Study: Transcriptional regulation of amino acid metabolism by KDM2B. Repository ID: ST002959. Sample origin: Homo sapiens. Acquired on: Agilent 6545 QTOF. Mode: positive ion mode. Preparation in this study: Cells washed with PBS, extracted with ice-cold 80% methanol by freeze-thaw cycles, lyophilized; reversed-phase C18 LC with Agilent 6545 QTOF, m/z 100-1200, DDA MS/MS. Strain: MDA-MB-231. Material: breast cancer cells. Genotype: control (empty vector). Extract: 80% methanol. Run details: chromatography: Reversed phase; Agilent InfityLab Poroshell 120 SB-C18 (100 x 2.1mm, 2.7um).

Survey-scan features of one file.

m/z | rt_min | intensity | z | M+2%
217.2017 | 1.04 | 2.4e5 | - | -
171.9912 | 1.04 | 2.3e5 | - | -
182.9614 | 1.04 | 2.3e5 | - | -
195.0170 | 1.04 | 2.2e5 | - | -
92.0251 | 1.04 | 2.1e5 | - | -
221.9811 | 1.04 | 2.1e5 | - | -
198.9391 | 1.04 | 2.0e5 | - | -
442.8776 | 1.04 | 1.8e5 | - | -
112.0062 | 1.04 | 1.7e5 | - | -
153.0061 | 1.05 | 1.3e6 | - | -
282.9751 | 1.05 | 1.1e6 | - | -
305.1470 | 1.05 | 5.0e5 | - | -
454.9119 | 1.06 | 1.6e6 | - | -
356.9078 | 1.07 | 1.5e6 | - | -
424.8943 | 1.07 | 1.4e6 | - | -
205.9568 | 1.07 | 1.2e6 | - | -
522.8989 | 1.07 | 1.1e6 | - | -
590.8858 | 1.07 | 1.1e6 | - | -
170.9573 | 1.07 | 5.1e5 | - | -
225.2042 | 1.07 | 4.5e5 | - | -
406.9485 | 1.08 | 1.4e6 | - | -
492.8818 | 1.08 | 1.2e6 | - | -
628.8563 | 1.08 | 1.1e6 | 1 | -
560.8699 | 1.08 | 1.0e6 | - | -
191.0760 | 1.08 | 7.6e5 | - | -
610.8805 | 1.08 | 5.7e5 | - | -
636.8782 | 1.08 | 5.3e5 | - | -
521.8960 | 1.08 | 5.2e5 | - | -
601.8835 | 1.08 | 3.1e5 | - | -
772.8538 | 1.08 | 3.1e5 | - | -
259.0634 | 1.08 | 3.0e5 | - | -
327.0511 | 1.08 | 2.5e5 | - | -
345.3323 | 1.08 | 1.9e5 | - | -
600.2835 | 1.09 | 6.5e5 | - | -
236.0711 | 1.09 | 2.3e5 | - | -
251.1592 | 1.10 | 1.4e6 | - | -
256.9280 | 1.10 | 1.3e6 | - | -
193.1309 | 1.10 | 1.1e6 | - | -
218.1857 | 1.10 | 1.1e6 | - | -
263.1458 | 1.10 | 3.9e5 | - | -
293.1502 | 1.10 | 3.5e5 | - | -
160.1805 | 1.10 | 3.3e5 | - | -
186.9116 | 1.11 | 1.3e6 | - | -
168.1468 | 1.11 | 1.3e6 | - | -
308.8467 | 1.11 | 7.0e5 | - | -
246.8670 | 1.11 | 6.1e5 | - | -
182.9016 | 1.11 | 5.5e5 | - | -
166.9340 | 1.11 | 5.4e5 | - | -
82.0268 | 1.11 | 2.0e5 | - | -
464.7521 | 1.13 | 1.5e6 | - | -
124.9375 | 1.13 | 8.8e5 | - | -
240.8590 | 1.13 | 8.4e5 | - | -
704.5254 | 1.16 | 3.0e5 | - | -
632.5943 | 1.17 | 7.2e5 | - | -
588.6103 | 1.17 | 6.7e5 | - | -
346.7268 | 1.17 | 4.3e5 | - | -
680.5004 | 1.17 | 2.9e5 | - | -
619.5811 | 1.17 | 2.8e5 | - | -
116.8909 | 1.17 | 1.7e5 | - | -
556.6416 | 1.18 | 1.6e6 | - | -
298.8175 | 1.18 | 1.5e6 | - | -
502.6773 | 1.18 | 1.5e6 | - | -
516.6745 | 1.18 | 1.4e6 | - | -
354.7792 | 1.18 | 1.4e6 | - | -
616.5975 | 1.18 | 1.3e6 | - | -
506.6260 | 1.18 | 1.3e6 | - | -
156.8771 | 1.18 | 1.3e6 | - | -
524.7059 | 1.18 | 1.2e6 | - | -
356.7761 | 1.18 | 1.2e6 | - | -
114.8926 | 1.18 | 1.2e6 | - | -
472.6938 | 1.18 | 1.2e6 | - | -
414.7341 | 1.18 | 1.2e6 | - | -
574.6324 | 1.18 | 1.2e6 | - | -
504.6282 | 1.18 | 1.1e6 | - | -
560.6366 | 1.18 | 1.1e6 | - | -
572.6354 | 1.18 | 1.1e6 | - | -
618.5956 | 1.18 | 1.1e6 | - | -
474.6901 | 1.18 | 9.7e5 | - | -
614.5994 | 1.18 | 9.3e5 | - | -
564.5837 | 1.18 | 8.6e5 | - | -
630.5947 | 1.18 | 8.5e5 | - | -
532.6494 | 1.18 | 8.2e5 | - | -
554.6450 | 1.18 | 7.5e5 | - | -
288.7678 | 1.18 | 7.5e5 | - | -
470.6964 | 1.18 | 7.3e5 | - | -
674.5574 | 1.18 | 7.0e5 | - | -
640.6257 | 1.18 | 6.8e5 | - | -
416.7315 | 1.18 | 6.6e5 | - | -
251.1590 | 1.18 | 6.6e5 | - | -
562.5872 | 1.18 | 6.5e5 | - | -
790.4717 | 1.18 | 6.3e5 | - | -
792.4684 | 1.18 | 6.1e5 | - | -
734.5101 | 1.18 | 6.0e5 | - | -
732.5126 | 1.18 | 5.8e5 | - | -
672.5603 | 1.18 | 5.7e5 | - | -
286.7710 | 1.18 | 5.3e5 | - | -
676.5524 | 1.18 | 5.2e5 | - | -
358.7733 | 1.18 | 5.2e5 | - | -
794.4650 | 1.18 | 4.8e5 | - | -
100.9171 | 1.18 | 4.8e5 | - | -
540.6791 | 1.18 | 4.5e5 | - | -
528.6554 | 1.18 | 4.5e5 | - | -
404.6843 | 1.18 | 4.4e5 | - | -
808.4413 | 1.18 | 3.9e5 | - | -
730.5155 | 1.18 | 3.9e5 | - | -
646.5694 | 1.18 | 3.9e5 | - | -
678.5499 | 1.18 | 3.8e5 | - | -
764.4827 | 1.18 | 3.8e5 | - | -
300.8153 | 1.18 | 3.8e5 | - | -
462.6444 | 1.18 | 3.7e5 | - | -
638.6263 | 1.18 | 3.6e5 | - | -
736.5076 | 1.18 | 3.5e5 | - | -
542.6774 | 1.18 | 3.3e5 | - | -
170.8540 | 1.18 | 3.2e5 | - | -
230.8094 | 1.18 | 3.1e5 | - | -
864.4200 | 1.18 | 2.8e5 | - | -
598.6390 | 1.18 | 2.7e5 | - | -
816.4732 | 1.18 | 2.7e5 | - | -
520.6022 | 1.18 | 2.7e5 | - | -
266.0099 | 1.19 | 1.3e6 | - | -
608.5661 | 1.19 | 1.1e6 | - | -
412.7381 | 1.19 | 1.1e6 | - | -
512.6815 | 1.19 | 9.7e5 | - | -
530.6525 | 1.19 | 9.7e5 | - | -
486.6567 | 1.19 | 9.4e5 | - | -
582.6654 | 1.19 | 8.8e5 | - | -
366.9127 | 1.19 | 8.1e5 | - | -
271.0394 | 1.19 | 7.7e5 | - | -
316.9858 | 1.19 | 7.6e5 | - | -
622.5440 | 1.19 | 7.4e5 | - | -
424.8710 | 1.19 | 6.6e5 | - | -
422.8740 | 1.19 | 6.1e5 | - | -
690.5541 | 1.19 | 6.0e5 | - | -
225.0342 | 1.19 | 5.8e5 | - | -
590.6066 | 1.19 | 5.6e5 | - | -
610.5622 | 1.19 | 5.4e5 | - | -
706.5263 | 1.19 | 4.9e5 | - | -
401.9127 | 1.19 | 4.5e5 | - | -
688.5557 | 1.19 | 4.5e5 | - | -
612.6041 | 1.19 | 4.4e5 | - | -
648.5680 | 1.19 | 4.3e5 | - | -
98.0215 | 1.19 | 4.1e5 | - | -
806.4452 | 1.19 | 4.0e5 | - | -
441.2968 | 1.19 | 3.9e5 | - | -
642.6236 | 1.19 | 3.9e5 | - | -
662.5272 | 1.19 | 3.7e5 | - | -
293.1501 | 1.19 | 3.3e5 | - | -
301.9690 | 1.19 | 2.7e5 | - | -
172.8512 | 1.19 | 2.4e5 | - | -
204.9222 | 1.19 | 2.2e5 | - | -
550.6064 | 1.20 | 1.6e6 | - | -
436.7343 | 1.20 | 1.5e6 | - | -
306.9571 | 1.20 | 1.4e6 | - | -
606.5670 | 1.20 | 1.3e6 | - | -
447.8369 | 1.20 | 1.3e6 | - | -
338.0494 | 1.20 | 1.2e6 | - | -
445.8400 | 1.20 | 1.1e6 | - | -
308.9534 | 1.20 | 1.0e6 | - | -
782.4395 | 1.20 | 9.7e5 | - | -
364.9150 | 1.20 | 9.4e5 | - | -
780.4456 | 1.20 | 9.3e5 | - | -
250.9950 | 1.20 | 9.0e5 | - | -
604.5703 | 1.20 | 8.8e5 | - | -
784.4367 | 1.20 | 8.7e5 | - | -
155.0422 | 1.20 | 8.6e5 | - | -
505.7966 | 1.20 | 8.0e5 | - | -
798.4156 | 1.20 | 7.3e5 | - | -
503.7986 | 1.20 | 6.9e5 | - | -
124.0367 | 1.20 | 6.7e5 | - | -
664.5259 | 1.20 | 6.2e5 | - | -
197.1004 | 1.20 | 5.8e5 | - | -
494.8412 | 1.20 | 5.8e5 | - | -
666.5248 | 1.20 | 5.7e5 | - | -
379.9299 | 1.20 | 5.5e5 | - | -
668.5216 | 1.20 | 5.3e5 | - | -
800.4105 | 1.20 | 5.2e5 | - | -
345.8969 | 1.20 | 5.2e5 | - | -
842.4434 | 1.20 | 5.1e5 | - | -
796.4183 | 1.20 | 5.1e5 | - | -
786.4354 | 1.20 | 5.1e5 | - | -
778.4462 | 1.20 | 5.0e5 | - | -
692.5508 | 1.20 | 4.9e5 | - | -
544.6149 | 1.20 | 4.6e5 | - | -
328.9977 | 1.20 | 4.2e5 | - | -
397.9104 | 1.20 | 4.2e5 | - | -
844.4419 | 1.20 | 4.0e5 | - | -
343.8607 | 1.20 | 4.0e5 | - | -
463.8114 | 1.20 | 3.9e5 | - | -
396.0082 | 1.20 | 3.8e5 | - | -
177.0244 | 1.20 | 3.7e5 | - | -
399.9066 | 1.20 | 3.2e5 | - | -
846.4372 | 1.20 | 3.2e5 | - | -
161.1281 | 1.20 | 3.0e5 | - | -
540.7885 | 1.20 | 2.8e5 | - | -
323.9684 | 1.20 | 2.7e5 | - | -
670.5621 | 1.20 | 2.7e5 | - | -
860.4144 | 1.20 | 2.1e5 | - | -
134.0446 | 1.22 | 1.5e6 | - | -
320.9660 | 1.22 | 1.5e6 | 1 | -
151.0474 | 1.22 | 1.5e6 | - | -
